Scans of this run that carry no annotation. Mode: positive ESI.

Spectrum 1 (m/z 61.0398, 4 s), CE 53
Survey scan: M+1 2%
<MZ>61.0401 54.1341</MZ>
<relInt>100.0 1.6</relInt>

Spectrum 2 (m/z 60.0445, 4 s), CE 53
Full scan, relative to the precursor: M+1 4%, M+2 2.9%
<MZ>60.0448 60.0812 59.5466</MZ>
<relInt>100.0 26.0 1.5</relInt>

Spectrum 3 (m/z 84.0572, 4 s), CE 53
<MZ>56.0499 74.9124 61.9236</MZ>
<relInt>100.0 31.5 27.5</relInt>

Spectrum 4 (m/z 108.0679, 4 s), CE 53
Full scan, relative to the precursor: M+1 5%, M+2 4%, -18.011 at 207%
<MZ>99.1988 77.6886 55.4278 56.2768 66.9758 67.5093</MZ>
<relInt>100.0 95.5 94.6 90.2 80.0 77.0</relInt>

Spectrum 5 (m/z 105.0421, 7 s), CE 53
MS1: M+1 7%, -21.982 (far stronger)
<MZ>57.1531</MZ>
<relInt>100.0</relInt>

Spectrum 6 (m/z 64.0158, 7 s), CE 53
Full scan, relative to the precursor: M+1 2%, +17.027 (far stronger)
<MZ>55.8534 59.0210 54.3561 50.9468</MZ>
<relInt>100.0 89.5 88.5 81.2</relInt>

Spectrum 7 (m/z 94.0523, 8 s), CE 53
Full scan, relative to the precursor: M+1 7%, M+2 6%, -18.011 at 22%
<MZ>62.8570 70.8224 50.2165 51.1073 56.2015</MZ>
<relInt>100.0 97.7 97.0 88.0 88.0</relInt>

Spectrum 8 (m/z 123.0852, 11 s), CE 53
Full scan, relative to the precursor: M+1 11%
<MZ>123.0860 80.0498 96.0750 96.0446 120.0938 111.8605 59.9155 53.0603</MZ>
<relInt>100.0 12.6 10.7 9.7 8.8 7.9 7.2 6.7</relInt>

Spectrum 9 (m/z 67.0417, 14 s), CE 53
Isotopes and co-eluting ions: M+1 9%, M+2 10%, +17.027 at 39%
<MZ>60.1029 53.3198</MZ>
<relInt>100.0 78.1</relInt>

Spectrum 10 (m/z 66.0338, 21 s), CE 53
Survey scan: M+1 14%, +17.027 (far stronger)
<MZ>66.0341 52.1024 56.7322 55.4485</MZ>
<relInt>100.0 10.8 10.3 8.6</relInt>

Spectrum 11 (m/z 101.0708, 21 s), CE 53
<MZ>60.0448 61.0400 58.0292 70.0370</MZ>
<relInt>100.0 18.1 14.4 9.8</relInt>

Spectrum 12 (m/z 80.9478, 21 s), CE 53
<MZ>54.0343 53.9979 61.0886</MZ>
<relInt>100.0 14.2 4.0</relInt>

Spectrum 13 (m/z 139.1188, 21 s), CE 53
<MZ>86.0456 91.8232 115.7275 121.7016 104.6571 50.5660 55.1619 63.3616</MZ>
<relInt>100.0 97.0 88.9 87.6 87.3 79.3 78.4 76.8</relInt>

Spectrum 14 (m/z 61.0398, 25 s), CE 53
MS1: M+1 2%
<MZ>61.0401 58.5750 57.1700 52.8310 54.5946</MZ>
<relInt>100.0 2.1 2.0 1.7 1.7</relInt>

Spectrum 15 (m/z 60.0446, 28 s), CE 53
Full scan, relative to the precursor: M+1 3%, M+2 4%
<MZ>60.0448 53.9885 55.1569</MZ>
<relInt>100.0 1.3 1.2</relInt>

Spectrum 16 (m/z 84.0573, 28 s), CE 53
<MZ>56.0499 51.5429</MZ>
<relInt>100.0 18.3</relInt>

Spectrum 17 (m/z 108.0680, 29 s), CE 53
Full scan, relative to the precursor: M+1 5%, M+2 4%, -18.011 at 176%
<MZ>88.8484 50.5984 65.6296 66.9062 61.0241</MZ>
<relInt>100.0 86.0 84.1 84.0 80.4</relInt>

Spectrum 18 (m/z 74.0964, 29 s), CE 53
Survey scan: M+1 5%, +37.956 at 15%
<MZ>74.0966 51.5695</MZ>
<relInt>100.0 5.9</relInt>

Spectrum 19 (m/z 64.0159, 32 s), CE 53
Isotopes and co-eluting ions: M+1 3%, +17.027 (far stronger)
<MZ>64.2546 63.5674 64.0187</MZ>
<relInt>100.0 91.9 85.7</relInt>

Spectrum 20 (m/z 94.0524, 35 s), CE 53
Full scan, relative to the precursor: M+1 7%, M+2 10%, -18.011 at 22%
<MZ>91.9520 54.0343 65.9031 76.0168 91.9333 55.9501</MZ>
<relInt>100.0 95.9 87.1 79.9 77.5 69.2</relInt>

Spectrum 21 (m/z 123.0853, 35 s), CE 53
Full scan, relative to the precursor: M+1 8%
<MZ>123.0859 95.0687 80.0495 95.0606 78.0344 96.0749 79.1081</MZ>
<relInt>100.0 14.4 10.9 9.3 8.1 7.5 6.4</relInt>

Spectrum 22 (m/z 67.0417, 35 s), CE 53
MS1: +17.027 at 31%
<MZ>61.4671</MZ>
<relInt>100.0</relInt>

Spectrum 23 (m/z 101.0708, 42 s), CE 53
<MZ>60.0448 101.0733 59.0324 61.0399</MZ>
<relInt>100.0 20.7 13.3 12.9</relInt>

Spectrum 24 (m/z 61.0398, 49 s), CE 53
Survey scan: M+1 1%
<MZ>61.0401</MZ>
<relInt>100.0</relInt>

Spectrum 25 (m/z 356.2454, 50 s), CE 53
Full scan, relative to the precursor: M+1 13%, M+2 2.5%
<MZ>91.9521 316.7201 279.8454 231.2431</MZ>
<relInt>100.0 73.4 66.3 59.7</relInt>

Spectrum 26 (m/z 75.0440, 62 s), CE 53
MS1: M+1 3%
<MZ>75.0443 61.7564 71.9117 55.6950</MZ>
<relInt>100.0 5.1 4.6 4.2</relInt>

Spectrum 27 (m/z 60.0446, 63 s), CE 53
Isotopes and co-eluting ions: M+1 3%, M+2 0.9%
<MZ>60.0449 60.0812</MZ>
<relInt>100.0 6.3</relInt>

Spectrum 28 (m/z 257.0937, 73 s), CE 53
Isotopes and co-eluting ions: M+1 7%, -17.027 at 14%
<MZ>134.3926 104.9164 72.9716 76.2044 63.0024 67.6774</MZ>
<relInt>100.0 90.0 77.6 73.7 73.6 71.7</relInt>

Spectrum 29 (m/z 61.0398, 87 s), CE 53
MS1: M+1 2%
<MZ>61.0401</MZ>
<relInt>100.0</relInt>

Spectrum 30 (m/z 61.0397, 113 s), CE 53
<MZ>61.0401 56.8521 58.9712</MZ>
<relInt>100.0 1.4 1.3</relInt>

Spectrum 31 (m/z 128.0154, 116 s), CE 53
<MZ>128.0161 102.0467 78.0465 90.0421 91.9512 91.0500 65.0540 61.9045</MZ>
<relInt>100.0 77.0 45.8 41.3 16.1 15.7 14.5 13.1</relInt>

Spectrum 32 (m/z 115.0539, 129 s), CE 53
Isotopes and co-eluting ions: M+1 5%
<MZ>115.0546 89.0387 65.0388 70.0652 74.0152 102.8936 66.8947</MZ>
<relInt>100.0 14.4 9.7 7.1 5.6 5.1 4.9</relInt>

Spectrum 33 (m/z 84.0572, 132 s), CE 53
<MZ>56.0500</MZ>
<relInt>100.0</relInt>

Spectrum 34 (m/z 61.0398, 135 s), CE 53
<MZ>61.0401 56.4369 53.9280</MZ>
<relInt>100.0 1.6 1.4</relInt>

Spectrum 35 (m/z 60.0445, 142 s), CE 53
<MZ>60.0449 51.8295</MZ>
<relInt>100.0 1.0</relInt>

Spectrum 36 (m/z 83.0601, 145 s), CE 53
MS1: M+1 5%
<MZ>56.0499</MZ>
<relInt>100.0</relInt>

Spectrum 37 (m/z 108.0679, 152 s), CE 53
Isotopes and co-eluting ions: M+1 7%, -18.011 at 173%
<MZ>84.8989 92.0664 67.9515</MZ>
<relInt>100.0 86.2 84.5</relInt>

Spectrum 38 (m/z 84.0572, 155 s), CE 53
<MZ>56.0500</MZ>
<relInt>100.0</relInt>

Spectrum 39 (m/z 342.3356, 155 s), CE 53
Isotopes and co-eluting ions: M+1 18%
<MZ>342.3355 283.2625 304.9766 148.8355 82.8675</MZ>
<relInt>100.0 99.8 74.4 68.7 65.5</relInt>

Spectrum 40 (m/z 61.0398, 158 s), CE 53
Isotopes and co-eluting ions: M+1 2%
<MZ>61.0401 55.8478</MZ>
<relInt>100.0 1.7</relInt>

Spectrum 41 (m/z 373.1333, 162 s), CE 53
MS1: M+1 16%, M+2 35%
<MZ>125.0159 362.7084 187.7857 91.9493</MZ>
<relInt>100.0 49.3 47.9 47.7</relInt>

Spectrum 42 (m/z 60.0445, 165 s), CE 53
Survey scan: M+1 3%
<MZ>60.0448 52.9761</MZ>
<relInt>100.0 1.2</relInt>

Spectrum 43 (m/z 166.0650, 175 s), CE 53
<MZ>125.0157 89.0388 98.9999 61.0021 59.0626 90.0467 65.0389 148.0400 63.0233</MZ>
<relInt>100.0 28.9 15.9 14.2 13.9 11.4 4.6 4.4 3.6</relInt>

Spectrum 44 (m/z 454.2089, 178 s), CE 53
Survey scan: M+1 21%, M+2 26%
<MZ>125.0159 250.4768 272.6542 90.9570 95.2276 76.4924 68.0076 63.5948</MZ>
<relInt>100.0 57.8 45.9 42.5 41.7 39.2 37.4 36.6</relInt>

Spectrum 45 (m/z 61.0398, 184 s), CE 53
<MZ>61.0401 52.8972 51.5794</MZ>
<relInt>100.0 1.6 1.2</relInt>

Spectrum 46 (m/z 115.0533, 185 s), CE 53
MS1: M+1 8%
<MZ>115.0545 89.0387 70.0654 65.0391 58.9359</MZ>
<relInt>100.0 16.4 12.0 10.2 7.8</relInt>

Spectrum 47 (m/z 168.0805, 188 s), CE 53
<MZ>127.0127 89.0389 100.9970 90.0467 63.0233</MZ>
<relInt>100.0 29.9 16.7 11.8 4.2</relInt>

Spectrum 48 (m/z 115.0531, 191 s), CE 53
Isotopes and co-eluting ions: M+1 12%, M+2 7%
<MZ>115.0546 89.0386 74.0154 65.0390 74.0601 57.0053</MZ>
<relInt>100.0 12.2 8.7 8.1 5.8 4.3</relInt>

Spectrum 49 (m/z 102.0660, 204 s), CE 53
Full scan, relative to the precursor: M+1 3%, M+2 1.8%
<MZ>61.0401</MZ>
<relInt>100.0</relInt>

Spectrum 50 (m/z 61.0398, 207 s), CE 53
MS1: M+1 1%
<MZ>61.0401</MZ>
<relInt>100.0</relInt>

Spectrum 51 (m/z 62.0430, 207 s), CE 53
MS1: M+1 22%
<MZ>62.0434 62.0371</MZ>
<relInt>100.0 55.7</relInt>

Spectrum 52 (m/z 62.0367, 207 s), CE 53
<MZ>62.0434 62.0371</MZ>
<relInt>100.0 57.8</relInt>

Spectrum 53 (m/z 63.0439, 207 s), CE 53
<MZ>63.0443 54.3371 54.7272</MZ>
<relInt>100.0 1.1 1.1</relInt>

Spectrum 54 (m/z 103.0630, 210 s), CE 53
<MZ>61.0401 62.0434 62.0371</MZ>
<relInt>100.0 47.1 30.5</relInt>

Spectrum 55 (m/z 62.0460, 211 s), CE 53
<MZ>62.0434 62.0371</MZ>
<relInt>100.0 65.6</relInt>

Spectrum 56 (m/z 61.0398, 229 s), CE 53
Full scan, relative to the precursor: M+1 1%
<MZ>61.0401</MZ>
<relInt>100.0</relInt>

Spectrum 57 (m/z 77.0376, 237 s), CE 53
<MZ>64.3935 65.8765 74.2119 63.1793 55.1005</MZ>
<relInt>100.0 96.1 90.0 87.4 80.1</relInt>

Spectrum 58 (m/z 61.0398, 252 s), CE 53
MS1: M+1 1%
<MZ>61.0401</MZ>
<relInt>100.0</relInt>

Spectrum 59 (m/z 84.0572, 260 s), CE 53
<MZ>56.0499 71.6159 78.7242 63.2669 60.8351 72.3412</MZ>
<relInt>100.0 40.5 39.9 39.8 36.6 35.2</relInt>

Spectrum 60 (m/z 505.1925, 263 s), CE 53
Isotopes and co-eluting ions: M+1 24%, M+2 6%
<MZ>191.0640 91.9507 253.1005 120.0811 117.0576 103.0546 91.0545 130.0656 105.0704 132.0815 127.9043 164.0535 140.0638 180.0493 110.8872 79.0545 207.1194</MZ>
<relInt>100.0 89.9 78.5 62.5 55.1 50.9 49.8 47.4 38.5 36.3 36.1 34.8 33.9 33.4 31.6 31.3 28.2</relInt>

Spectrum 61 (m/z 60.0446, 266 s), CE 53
<MZ>60.0448 51.1305</MZ>
<relInt>100.0 1.5</relInt>

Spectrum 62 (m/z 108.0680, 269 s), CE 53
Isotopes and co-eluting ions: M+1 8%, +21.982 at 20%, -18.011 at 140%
<MZ>97.8133 76.0712</MZ>
<relInt>100.0 97.3</relInt>

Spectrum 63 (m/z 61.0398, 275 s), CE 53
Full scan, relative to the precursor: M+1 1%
<MZ>61.0401</MZ>
<relInt>100.0</relInt>

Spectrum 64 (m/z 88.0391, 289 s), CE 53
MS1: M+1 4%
<MZ>72.0810</MZ>
<relInt>100.0</relInt>

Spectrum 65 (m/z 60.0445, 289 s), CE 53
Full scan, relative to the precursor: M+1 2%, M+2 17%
<MZ>60.0448 52.7986</MZ>
<relInt>100.0 1.5</relInt>

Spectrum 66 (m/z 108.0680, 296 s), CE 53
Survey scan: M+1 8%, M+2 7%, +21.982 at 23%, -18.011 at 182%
<MZ>69.9001 67.0358 57.9276 56.0630</MZ>
<relInt>100.0 99.6 97.2 95.7</relInt>

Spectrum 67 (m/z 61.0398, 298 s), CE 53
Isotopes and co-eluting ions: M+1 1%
<MZ>61.0401</MZ>
<relInt>100.0</relInt>

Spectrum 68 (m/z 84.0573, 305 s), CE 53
<MZ>56.0500</MZ>
<relInt>100.0</relInt>

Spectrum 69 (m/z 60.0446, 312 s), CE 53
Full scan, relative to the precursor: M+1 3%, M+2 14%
<MZ>60.0448 51.1270 50.6654</MZ>
<relInt>100.0 1.3 1.1</relInt>

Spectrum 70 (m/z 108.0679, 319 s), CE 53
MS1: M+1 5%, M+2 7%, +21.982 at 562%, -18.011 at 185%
<MZ>91.9501 63.8937 53.0549</MZ>
<relInt>100.0 79.6 61.5</relInt>

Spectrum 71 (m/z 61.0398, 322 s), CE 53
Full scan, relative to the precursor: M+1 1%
<MZ>61.0401</MZ>
<relInt>100.0</relInt>

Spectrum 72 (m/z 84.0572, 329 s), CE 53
<MZ>56.0500 81.5339 54.3488 71.7392 57.4327</MZ>
<relInt>100.0 15.0 14.9 13.4 12.0</relInt>

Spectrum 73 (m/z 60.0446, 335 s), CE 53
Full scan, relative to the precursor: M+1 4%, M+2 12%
<MZ>60.0449 51.7248</MZ>
<relInt>100.0 1.1</relInt>

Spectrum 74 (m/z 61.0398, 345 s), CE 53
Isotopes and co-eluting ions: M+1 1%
<MZ>61.0401</MZ>
<relInt>100.0</relInt>

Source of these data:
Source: Rattus norvegicus
Acquired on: Thermo Q Exactive Orbitrap
Material: serum
Treatment: vehicle (saline)
Time: 3 weeks treatment
Health: control (group housed)
Run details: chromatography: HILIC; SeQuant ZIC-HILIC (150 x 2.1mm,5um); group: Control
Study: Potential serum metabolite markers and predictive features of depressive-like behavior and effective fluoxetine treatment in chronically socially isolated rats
